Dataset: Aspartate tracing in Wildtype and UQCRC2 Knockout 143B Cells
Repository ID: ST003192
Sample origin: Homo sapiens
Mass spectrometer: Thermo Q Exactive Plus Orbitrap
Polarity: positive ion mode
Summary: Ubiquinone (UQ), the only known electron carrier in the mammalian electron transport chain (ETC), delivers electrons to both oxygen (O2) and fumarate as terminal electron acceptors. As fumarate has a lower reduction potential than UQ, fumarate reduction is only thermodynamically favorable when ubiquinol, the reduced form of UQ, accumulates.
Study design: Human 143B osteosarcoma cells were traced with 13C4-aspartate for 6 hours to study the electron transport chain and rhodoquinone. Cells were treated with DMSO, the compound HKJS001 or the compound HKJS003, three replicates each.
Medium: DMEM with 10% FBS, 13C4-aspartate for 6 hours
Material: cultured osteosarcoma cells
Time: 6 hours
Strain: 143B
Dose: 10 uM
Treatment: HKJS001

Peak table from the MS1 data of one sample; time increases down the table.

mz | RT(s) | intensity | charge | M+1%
382.041 | 222 | 1.1e5 | - | -
290.074 | 222 | 1.0e5 | - | -
215.150 | 222 | 8.2e4 | - | -
230.173 | 222 | 6.9e4 | - | -
137.071 | 222 | 5.5e4 | - | -
225.138 | 222 | 5.4e4 | - | -
147.092 | 222 | 5.1e4 | - | -
470.420 | 222 | 4.7e4 | - | -
452.279 | 222 | 4.2e4 | - | -
183.149 | 222 | 4.2e4 | - | -
114.066 | 222 | 3.9e4 | - | -
99.092 | 222 | 3.6e4 | - | -
332.185 | 222 | 3.6e4 | - | -
295.226 | 222 | 3.6e4 | - | -
134.071 | 222 | 3.4e4 | - | -
75.094 | 222 | 3.1e4 | - | -
216.123 | 222 | 3.0e4 | - | -
212.091 | 223 | 2.1e5 | - | -
164.107 | 223 | 6.2e4 | - | -
108.081 | 223 | 5.0e4 | - | -
227.175 | 223 | 3.3e4 | - | -
127.112 | 223 | 3.3e4 | - | -
124.076 | 224 | 2.4e5 | - | -
121.040 | 224 | 1.9e5 | - | -
196.077 | 224 | 1.1e5 | - | -
170.089 | 224 | 1.0e5 | - | -
274.055 | 224 | 4.5e4 | - | -
165.102 | 224 | 3.8e4 | - | -
235.205 | 224 | 3.7e4 | - | -
76.076 | 224 | 3.3e4 | - | -
517.428 | 224 | 3.3e4 | - | -
248.185 | 224 | 3.0e4 | - | -
170.074 | 226 | 1.2e5 | - | -
170.075 | 226 | 1.0e5 | - | -
256.263 | 226 | 7.3e4 | - | -
229.154 | 226 | 6.7e4 | - | -
171.078 | 226 | 6.2e4 | - | -
212.164 | 226 | 4.3e4 | - | -
206.117 | 226 | 3.8e4 | - | -
195.081 | 226 | 3.6e4 | - | -
173.081 | 226 | 3.1e4 | - | -
198.106 | 227 | 5.4e4 | - | -
212.033 | 227 | 4.6e4 | - | -
202.122 | 227 | 3.9e4 | - | -
122.081 | 227 | 2.9e4 | - | -
228.268 | 229 | 5.7e4 | - | -
106.065 | 229 | 4.2e4 | - | -
273.070 | 229 | 4.1e4 | - | -
102.055 | 229 | 3.6e4 | - | -
177.091 | 229 | 3.2e4 | - | -
147.080 | 229 | 3.2e4 | - | -
203.121 | 230 | 1.3e5 | - | -
183.095 | 230 | 7.4e4 | - | -
191.085 | 230 | 7.3e4 | - | -
161.107 | 230 | 6.4e4 | - | -
214.159 | 230 | 4.9e4 | - | -
185.082 | 230 | 4.2e4 | - | -
141.983 | 230 | 3.6e4 | - | -
185.128 | 230 | 3.3e4 | - | -
150.112 | 232 | 2.3e5 | - | -
286.958 | 232 | 3.5e4 | - | -
199.170 | 232 | 2.9e4 | - | -
230.248 | 233 | 5.2e4 | - | -
184.133 | 233 | 3.8e4 | - | -
275.091 | 233 | 3.0e4 | - | -
150.055 | 235 | 2.1e5 | - | -
168.065 | 235 | 1.3e5 | - | -
151.061 | 235 | 5.4e4 | - | -
499.313 | 235 | 3.4e4 | - | -
261.121 | 235 | 3.1e4 | - | -
339.264 | 235 | 2.9e4 | - | -
124.039 | 238 | 1.7e5 | - | -
222.149 | 238 | 3.8e4 | - | -
105.954 | 238 | 3.8e4 | - | -
165.091 | 238 | 3.5e4 | - | -
206.190 | 238 | 3.3e4 | - | -
212.086 | 239 | 9.6e4 | - | -
88.079 | 239 | 5.8e4 | - | -
382.041 | 239 | 5.1e4 | - | -
209.154 | 239 | 4.1e4 | - | -
270.242 | 239 | 3.5e4 | - | -
147.984 | 239 | 3.1e4 | - | -
520.332 | 239 | 3.0e4 | - | -
268.139 | 239 | 3.0e4 | - | -
198.112 | 239 | 2.8e4 | - | -
537.165 | 239 | 2.5e4 | - | -
212.105 | 240 | 9.2e4 | - | -
521.326 | 240 | 4.4e4 | - | -
151.075 | 242 | 5.3e4 | - | -
284.961 | 242 | 4.4e4 | - | -
156.981 | 242 | 3.5e4 | - | -
129.070 | 242 | 2.8e4 | - | -
143.081 | 242 | 2.5e4 | - | -
171.185 | 243 | 4.6e4 | - | -
332.185 | 243 | 3.8e4 | - | -
304.175 | 243 | 3.5e4 | - | -
716.435 | 243 | 3.4e4 | - | -
84.045 | 245 | 5.2e4 | - | -
479.191 | 245 | 3.4e4 | - | -
444.404 | 245 | 3.3e4 | - | -
